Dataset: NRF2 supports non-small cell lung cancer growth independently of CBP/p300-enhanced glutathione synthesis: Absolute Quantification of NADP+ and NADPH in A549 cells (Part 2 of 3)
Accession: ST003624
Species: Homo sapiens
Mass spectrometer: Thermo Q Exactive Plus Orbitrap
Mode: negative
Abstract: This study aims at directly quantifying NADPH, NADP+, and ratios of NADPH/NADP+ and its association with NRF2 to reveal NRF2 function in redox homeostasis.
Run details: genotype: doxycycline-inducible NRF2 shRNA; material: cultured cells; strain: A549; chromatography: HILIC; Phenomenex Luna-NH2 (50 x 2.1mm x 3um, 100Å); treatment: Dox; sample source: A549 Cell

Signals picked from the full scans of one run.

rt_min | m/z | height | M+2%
1.43 | 209.005 | 1.3e6 | -
1.43 | 135.971 | 1.1e6 | -
1.43 | 132.982 | 5.1e5 | -
1.43 | 274.962 | 4.7e5 | 38
1.43 | 291.008 | 3.9e5 | -
1.43 | 356.965 | 1.9e5 | -
1.43 | 268.182 | 1.3e5 | -
1.43 | 292.892 | 1.2e5 | -
1.43 | 285.994 | 1.1e5 | -
1.43 | 290.936 | 9.5e4 | -
1.43 | 228.151 | 9.4e4 | -
1.43 | 282.976 | 6.7e4 | -
1.44 | 283.264 | 8.5e5 | -
1.44 | 255.233 | 8.4e5 | -
1.44 | 306.982 | 1.9e5 | -
1.44 | 224.979 | 1.7e5 | -
1.44 | 280.978 | 1.7e5 | -
1.44 | 173.108 | 1.1e5 | -
1.44 | 249.977 | 8.1e4 | -
1.44 | 305.023 | 6.5e5 | -
1.44 | 173.086 | 5.6e5 | -
1.44 | 320.997 | 2.8e5 | -
1.44 | 300.965 | 2.4e5 | -
1.44 | 198.104 | 1.8e5 | -
1.44 | 382.968 | 1.3e5 | -
1.44 | 238.911 | 1.2e5 | -
1.44 | 126.998 | 9.7e4 | -
1.44 | 372.939 | 9.4e4 | -
1.44 | 352.978 | 9.1e4 | -
1.44 | 438.968 | 6.9e4 | -
1.44 | 464.971 | 6.6e4 | -
1.45 | 238.994 | 8.1e5 | 8
1.45 | 126.997 | 1.3e5 | -
1.45 | 201.123 | 5.3e5 | -
1.45 | 83.025 | 2.3e5 | -
1.45 | 221.060 | 1.9e5 | -
1.45 | 187.107 | 1.4e5 | -
1.45 | 145.077 | 7.1e4 | -
1.46 | 124.002 | 3.1e5 | -
1.46 | 256.237 | 1.3e5 | -
1.46 | 264.971 | 1.1e5 | -
1.46 | 254.968 | 8.4e4 | -
1.46 | 61.020 | 7.6e4 | -
1.46 | 403.000 | 6.7e4 | -
1.47 | 175.043 | 7.6e5 | -
1.47 | 132.982 | 6.6e5 | -
1.47 | 436.976 | 8.2e4 | -
1.48 | 278.987 | 2.3e5 | -
1.48 | 99.007 | 1.3e6 | -
1.48 | 345.016 | 1.6e5 | -
1.48 | 248.997 | 1.4e5 | -
1.48 | 387.027 | 1.0e5 | -
1.48 | 360.990 | 9.5e4 | -
1.48 | 357.104 | 8.4e4 | -
1.49 | 108.007 | 8.5e4 | -
1.49 | 142.021 | 1.8e6 | -
1.49 | 84.991 | 7.4e4 | -
1.50 | 99.007 | 1.6e6 | -
1.50 | 236.919 | 1.5e5 | -
1.50 | 248.940 | 1.3e5 | -
1.50 | 360.933 | 8.6e4 | -
1.50 | 368.977 | 7.3e4 | -
1.50 | 318.922 | 7.0e4 | -
1.50 | 132.031 | 1.2e6 | -
1.50 | 246.981 | 6.9e5 | -
1.50 | 263.013 | 4.8e5 | -
1.50 | 166.994 | 4.7e5 | -
1.50 | 196.984 | 4.2e5 | 7
1.50 | 220.945 | 4.1e5 | -
1.50 | 328.985 | 3.0e5 | -
1.50 | 344.958 | 2.8e5 | -
1.50 | 338.999 | 2.5e5 | -
1.50 | 286.974 | 1.6e5 | -
1.50 | 302.948 | 1.4e5 | -
1.50 | 220.887 | 1.4e5 | -
1.50 | 204.913 | 1.4e5 | -
1.50 | 278.929 | 1.2e5 | -
1.50 | 232.966 | 1.2e5 | -
1.50 | 142.996 | 1.1e5 | -
1.50 | 426.961 | 1.1e5 | -
1.50 | 384.951 | 8.8e4 | -
1.51 | 262.955 | 6.5e5 | -
1.51 | 204.971 | 2.7e5 | -
1.51 | 421.002 | 1.5e5 | -
1.51 | 354.973 | 9.7e4 | -
1.51 | 160.977 | 5.0e5 | -
1.51 | 273.127 | 1.7e5 | -
1.51 | 96.977 | 9.3e4 | -
1.51 | 486.974 | 7.9e4 | -
1.51 | 322.968 | 7.1e4 | -
1.52 | 314.969 | 7.6e4 | -
1.53 | 410.988 | 1.1e5 | -
1.53 | 60.993 | 9.3e4 | -
1.53 | 502.948 | 6.9e4 | -
1.53 | 420.945 | 6.8e4 | -
1.54 | 168.028 | 8.8e5 | -
1.54 | 286.917 | 6.9e4 | -
1.55 | 183.993 | 9.6e5 | -
1.55 | 73.030 | 5.2e5 | -
1.55 | 193.036 | 4.4e5 | -
1.55 | 265.996 | 1.6e5 | -
1.55 | 169.977 | 1.2e5 | -
1.55 | 241.146 | 8.0e4 | -
1.55 | 256.996 | 3.8e5 | -
1.55 | 141.983 | 1.7e5 | -
1.55 | 272.970 | 1.4e5 | -
1.55 | 146.037 | 1.2e5 | -
1.56 | 102.056 | 1.7e6 | -
1.56 | 88.041 | 1.3e6 | -
1.56 | 132.982 | 9.8e5 | -
1.56 | 84.951 | 6.5e5 | -
1.56 | 151.026 | 1.6e6 | -
1.56 | 154.012 | 8.2e5 | -
1.56 | 347.103 | 1.8e5 | -
1.56 | 169.986 | 7.9e4 | -
1.57 | 82.954 | 1.9e6 | -
1.57 | 128.036 | 1.7e6 | -
1.57 | 146.040 | 3.0e5 | -
1.57 | 66.018 | 1.2e5 | -
1.57 | 61.021 | 8.8e4 | -
1.57 | 122.023 | 1.2e5 | -
1.57 | 108.021 | 7.8e4 | -
1.57 | 200.018 | 6.9e4 | -
1.58 | 88.041 | 1.4e6 | -
1.58 | 115.004 | 2.1e5 | -
1.58 | 71.014 | 1.0e5 | -
1.58 | 215.983 | 7.4e4 | -
1.59 | 133.034 | 7.5e5 | -
1.59 | 301.065 | 2.2e5 | -
1.59 | 318.018 | 9.6e4 | -
1.59 | 61.020 | 8.2e4 | -
1.59 | 353.038 | 7.8e4 | -
1.59 | 323.047 | 7.8e4 | -
1.59 | 214.034 | 7.5e5 | -
1.59 | 236.015 | 5.3e5 | -
1.59 | 266.005 | 4.9e5 | 9
1.59 | 287.052 | 1.3e5 | -
1.59 | 114.020 | 1.3e5 | -
1.59 | 353.028 | 1.0e5 | -
1.59 | 331.056 | 8.2e4 | -
1.59 | 317.030 | 7.2e4 | -
1.60 | 250.031 | 1.4e6 | -
1.60 | 229.998 | 1.1e6 | -
1.60 | 135.971 | 9.9e5 | -
1.60 | 326.017 | 7.8e5 | -
1.60 | 84.951 | 7.3e5 | -
1.60 | 184.002 | 4.6e5 | -
1.60 | 315.081 | 4.0e5 | -
1.60 | 251.989 | 2.6e5 | -
1.60 | 408.021 | 2.4e5 | -
1.60 | 332.034 | 2.0e5 | -
1.60 | 337.063 | 1.9e5 | -
1.60 | 331.046 | 1.5e5 | -
1.60 | 341.991 | 1.3e5 | -
1.60 | 290.024 | 1.1e5 | -
1.60 | 359.045 | 1.1e5 | -
1.60 | 375.018 | 7.9e4 | -
1.61 | 312.002 | 2.9e5 | -
1.61 | 663.106 | 2.2e5 | -
1.61 | 423.995 | 1.1e5 | -
1.61 | 402.003 | 1.1e5 | -
1.61 | 305.997 | 9.0e4 | -
1.61 | 248.007 | 7.5e4 | -
1.61 | 88.041 | 1.2e6 | -
1.61 | 540.055 | 2.0e5 | -
1.61 | 129.020 | 7.7e4 | -
1.62 | 147.043 | 2.4e5 | -
1.62 | 199.171 | 1.1e5 | -
1.62 | 114.056 | 7.7e4 | -
1.62 | 662.103 | 8.5e5 | -
1.62 | 744.106 | 1.1e5 | -
1.62 | 320.011 | 1.0e5 | -
1.62 | 490.024 | 8.7e4 | -
1.62 | 348.008 | 8.4e4 | -
1.63 | 76.970 | 3.5e5 | -
1.63 | 146.056 | 9.0e4 | -
1.63 | 176.844 | 6.8e4 | -
1.63 | 202.004 | 6.6e4 | -
1.64 | 146.051 | 3.8e5 | -
1.64 | 394.005 | 1.1e5 | -
1.64 | 82.030 | 9.7e4 | -
1.65 | 99.007 | 9.5e5 | -
1.67 | 80.965 | 7.6e4 | -
1.67 | 175.043 | 1.2e6 | -
1.67 | 194.906 | 2.6e5 | -
1.68 | 135.971 | 9.9e5 | -
1.69 | 132.026 | 9.4e4 | -
1.69 | 132.982 | 8.3e5 | -
1.70 | 84.951 | 1.0e6 | -
1.70 | 76.970 | 3.4e5 | -
1.70 | 301.167 | 9.6e4 | -
1.70 | 132.027 | 7.6e4 | -
1.71 | 132.982 | 7.7e5 | -
1.73 | 141.022 | 4.0e5 | -
1.73 | 135.972 | 7.6e5 | -
1.73 | 173.108 | 1.1e5 | -
1.73 | 98.949 | 6.8e4 | -
1.74 | 148.008 | 7.9e5 | -
1.74 | 84.951 | 1.1e6 | -
1.74 | 94.981 | 9.4e5 | -
1.74 | 227.202 | 7.9e4 | -
1.75 | 89.025 | 4.3e5 | -
1.75 | 130.088 | 1.3e5 | -
1.75 | 61.021 | 7.7e4 | -
1.75 | 160.062 | 6.9e4 | -
1.76 | 484.006 | 8.3e4 | -
1.76 | 73.030 | 5.4e5 | -
1.76 | 112.986 | 4.3e5 | -
1.76 | 167.021 | 3.4e5 | -
1.76 | 172.081 | 3.3e5 | -
1.76 | 157.124 | 2.0e5 | -
1.76 | 291.008 | 1.6e5 | -
1.76 | 91.030 | 6.6e4 | -
1.77 | 175.043 | 1.3e6 | -
1.77 | 320.997 | 1.5e5 | -
1.77 | 124.002 | 2.8e5 | -
1.78 | 84.951 | 1.2e6 | -
1.78 | 155.947 | 6.3e5 | -
1.78 | 99.007 | 4.8e5 | -
1.79 | 374.245 | 7.2e4 | -
1.79 | 94.981 | 9.4e5 | -
1.79 | 172.082 | 3.1e5 | -
1.79 | 176.929 | 7.8e4 | -
1.79 | 145.077 | 6.9e4 | -
1.81 | 99.007 | 4.9e5 | -
1.81 | 141.012 | 5.9e5 | -
1.81 | 396.983 | 3.0e5 | -
1.81 | 116.929 | 1.5e5 | -
1.81 | 202.978 | 7.8e4 | -
1.81 | 560.990 | 7.0e4 | -
1.82 | 172.081 | 3.1e5 | -
1.82 | 68.996 | 1.9e5 | -
1.82 | 61.021 | 8.5e4 | -
1.82 | 136.975 | 6.8e4 | -
1.83 | 99.007 | 4.6e5 | -
1.83 | 84.951 | 1.1e6 | -
1.83 | 115.040 | 1.1e5 | -
1.84 | 202.978 | 7.7e4 | -
1.84 | 65.015 | 1.9e6 | -
1.84 | 217.023 | 9.5e4 | -
1.85 | 83.025 | 3.3e5 | -
1.85 | 204.991 | 1.5e5 | -
1.85 | 61.021 | 1.1e5 | -
1.85 | 274.105 | 7.3e4 | -
1.86 | 381.010 | 1.5e6 | -
1.86 | 314.980 | 7.7e5 | -
1.86 | 73.030 | 5.0e5 | -
1.86 | 302.999 | 1.7e5 | -
1.86 | 478.987 | 1.5e5 | -
1.86 | 382.968 | 8.8e4 | -
1.86 | 284.991 | 1.5e6 | 3
1.86 | 217.012 | 5.8e5 | -
1.86 | 463.013 | 4.3e5 | -
1.86 | 301.011 | 1.5e5 | -
1.86 | 204.983 | 9.1e4 | -
1.87 | 135.971 | 8.9e5 | -
1.87 | 189.008 | 7.1e4 | -
1.88 | 155.002 | 2.3e5 | -
1.88 | 141.028 | 8.5e4 | -
1.88 | 65.015 | 1.7e6 | -
1.88 | 132.982 | 1.4e6 | -
1.88 | 76.970 | 3.2e5 | -
1.89 | 217.014 | 7.9e5 | -
1.89 | 300.010 | 6.3e5 | -
1.89 | 141.023 | 5.1e5 | -
1.89 | 448.997 | 1.4e5 | -
1.89 | 61.020 | 9.3e4 | -
1.89 | 316.978 | 7.4e4 | -
1.89 | 315.983 | 7.7e4 | -
1.90 | 206.980 | 2.6e5 | -
1.90 | 332.982 | 1.9e5 | -
1.90 | 270.975 | 1.3e5 | -
1.90 | 554.973 | 8.1e4 | -
1.90 | 456.996 | 1.2e6 | -
1.90 | 360.977 | 9.7e5 | 3
1.90 | 366.994 | 3.7e5 | -
1.90 | 76.970 | 3.7e5 | -
1.90 | 538.999 | 3.0e5 | -
1.90 | 442.980 | 2.9e5 | -
1.90 | 224.993 | 2.3e5 | -
1.90 | 414.985 | 1.6e5 | -
1.90 | 496.988 | 1.4e5 | -
1.90 | 217.023 | 1.1e5 | -
1.91 | 135.971 | 8.5e5 | -
1.91 | 382.013 | 1.7e5 | -
1.91 | 524.983 | 1.0e5 | -
1.91 | 216.983 | 9.9e4 | -
1.91 | 346.961 | 9.8e4 | -
1.91 | 202.978 | 8.9e4 | -
1.91 | 68.014 | 8.4e4 | -
1.91 | 486.974 | 7.6e4 | -
1.91 | 84.951 | 1.2e6 | -
1.91 | 203.991 | 6.5e5 | -
1.91 | 614.986 | 1.2e5 | -
1.92 | 155.002 | 2.4e5 | -
1.92 | 90.972 | 1.6e5 | -
1.93 | 99.007 | 4.1e5 | -
1.93 | 76.970 | 3.3e5 | -
1.93 | 176.997 | 9.1e4 | -
1.94 | 218.999 | 7.3e5 | -
1.94 | 141.012 | 5.7e5 | -
1.94 | 175.996 | 3.9e5 | -
1.94 | 172.081 | 3.0e5 | -
1.94 | 378.986 | 2.0e5 | -
1.94 | 178.986 | 1.9e5 | -
1.94 | 199.988 | 1.6e5 | -
1.94 | 472.970 | 1.2e5 | -
1.95 | 65.015 | 1.7e6 | -
1.95 | 532.982 | 1.9e5 | -
1.95 | 457.999 | 1.5e5 | -
1.95 | 220.011 | 9.9e4 | -
1.95 | 621.003 | 1.1e5 | -
1.95 | 202.979 | 8.1e4 | -
1.95 | 202.030 | 8.1e4 | -
1.96 | 270.926 | 1.6e5 | -
1.97 | 172.081 | 2.8e5 | -
1.97 | 61.021 | 7.1e4 | -
1.97 | 216.989 | 2.8e5 | -
1.97 | 60.019 | 1.1e5 | -
1.97 | 176.989 | 8.0e4 | -
1.98 | 217.020 | 1.6e5 | -
1.99 | 216.980 | 9.2e4 | -
2.00 | 76.970 | 3.4e5 | -
2.00 | 84.951 | 1.3e6 | -
2.00 | 217.027 | 7.7e4 | -
2.01 | 141.012 | 5.1e5 | -
2.01 | 376.998 | 1.1e5 | -
2.01 | 441.018 | 6.9e4 | -
2.02 | 78.959 | 2.3e5 | -
2.02 | 202.978 | 7.2e4 | -
2.03 | 175.043 | 1.4e6 | -
2.03 | 89.025 | 3.5e5 | -
2.03 | 359.015 | 2.7e5 | -
2.03 | 289.116 | 2.3e5 | -
2.03 | 61.021 | 8.3e4 | -
2.05 | 78.959 | 1.1e6 | -
2.05 | 141.013 | 4.7e5 | -
2.05 | 387.118 | 1.6e5 | -
2.05 | 445.054 | 9.4e4 | -
2.05 | 216.973 | 7.9e4 | -
2.06 | 135.971 | 8.0e5 | -
2.06 | 217.035 | 7.2e4 | -
2.06 | 360.017 | 7.2e4 | -
2.06 | 175.043 | 1.6e6 | -
2.06 | 65.015 | 1.4e6 | -
2.06 | 304.061 | 2.0e5 | -
2.07 | 285.101 | 1.9e5 | -
2.07 | 78.959 | 1.8e6 | -
2.07 | 497.313 | 1.5e5 | -
2.07 | 523.328 | 8.6e4 | -
2.08 | 228.064 | 1.7e6 | -
2.08 | 135.971 | 7.7e5 | -
2.08 | 243.083 | 7.5e5 | -
2.08 | 76.970 | 4.1e5 | -
2.08 | 172.082 | 2.6e5 | -
2.08 | 498.038 | 1.0e5 | -
2.08 | 362.978 | 7.8e4 | -
2.08 | 122.986 | 1.9e5 | -
2.08 | 179.056 | 1.8e5 | -
2.08 | 225.065 | 1.6e5 | -
2.08 | 433.297 | 1.4e5 | -
2.08 | 406.086 | 1.1e5 | -
2.08 | 133.051 | 7.1e4 | -
2.08 | 340.057 | 7.0e4 | -
2.08 | 95.981 | 6.8e4 | -
2.09 | 207.070 | 1.7e5 | -
2.09 | 428.068 | 8.4e4 | -
2.09 | 482.073 | 8.2e4 | -
2.09 | 586.058 | 7.5e4 | -
2.09 | 203.030 | 7.0e4 | -
2.09 | 78.959 | 1.9e6 | -
2.09 | 94.981 | 1.2e6 | -
2.09 | 195.051 | 2.6e5 | -
2.09 | 422.051 | 2.2e5 | -
2.09 | 229.067 | 1.2e5 | -
2.10 | 178.973 | 8.4e4 | -
2.10 | 84.951 | 1.6e6 | -
2.11 | 324.083 | 6.2e5 | -
2.11 | 244.085 | 1.3e5 | -
2.11 | 128.036 | 1.1e5 | -
2.11 | 310.068 | 1.1e5 | -
2.11 | 177.964 | 8.1e4 | -
2.11 | 175.043 | 1.9e6 | -
2.11 | 400.069 | 3.3e5 | -
2.11 | 344.033 | 2.3e5 | -
2.11 | 504.055 | 1.7e5 | -
2.11 | 228.099 | 8.7e4 | -
2.11 | 419.281 | 8.2e4 | -
2.11 | 280.974 | 7.7e4 | -
2.12 | 193.054 | 1.6e5 | -
2.12 | 216.983 | 9.6e4 | -
2.12 | 247.041 | 9.1e4 | -
2.12 | 432.044 | 8.1e4 | -
2.12 | 580.041 | 7.8e4 | -
2.12 | 84.951 | 1.4e6 | -
2.12 | 65.015 | 1.3e6 | -
2.12 | 236.992 | 1.9e5 | -
2.12 | 410.062 | 1.4e5 | -
2.12 | 489.143 | 8.7e4 | -
2.12 | 386.054 | 6.8e4 | -
